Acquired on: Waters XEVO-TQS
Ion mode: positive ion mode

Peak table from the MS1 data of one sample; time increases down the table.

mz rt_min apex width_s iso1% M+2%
113.189 1.89 5.7e6 88 - -
113.381 1.89 4.0e6 35 - -
118.312 1.89 3.5e6 18 - -
235.499 1.89 3.2e6 20 - -
140.021 1.89 3.0e6 20 - -
112.612 1.89 2.8e6 35 - -
222.436 1.89 2.7e6 18 - -
126.445 1.89 2.6e6 24 - -
126.765 1.89 2.5e6 24 - -
125.933 1.92 5.8e6 80 - -
139.957 1.92 4.7e6 20 - -
140.085 1.92 4.0e6 24 - -
140.213 1.92 3.9e6 24 - -
97.050 1.92 3.1e6 31 - -
142.711 1.92 2.8e6 18 - -
388.146 1.95 1.8e7 6 - -
233.962 1.95 3.6e6 49 - -
235.563 1.95 3.3e6 63 - -
154.686 1.95 3.2e6 22 - -
154.110 1.95 3.2e6 24 - -
139.061 1.95 2.9e6 12 - -
192.276 1.99 8.7e6 8 - -
191.891 1.99 8.5e6 8 - -
192.340 1.99 8.1e6 10 - -
192.148 1.99 7.8e6 12 - -
192.212 1.99 7.0e6 8 - -
111.588 1.99 4.6e6 33 - -
223.076 1.99 3.2e6 65 - -
83.089 1.99 3.1e6 16 - -
181.646 1.99 2.6e6 16 - -
293.128 1.99 2.1e6 16 - -
112.164 2.02 7.0e6 27 - -
112.228 2.02 5.9e6 43 - -
112.292 2.02 5.5e6 29 - -
113.253 2.02 5.0e6 67 - -
125.612 2.02 4.8e6 65 - -
87.636 2.02 4.5e6 24 - -
101.213 2.02 3.9e6 102 - -
236.267 2.02 3.6e6 31 - -
124.075 2.02 3.5e6 47 - -
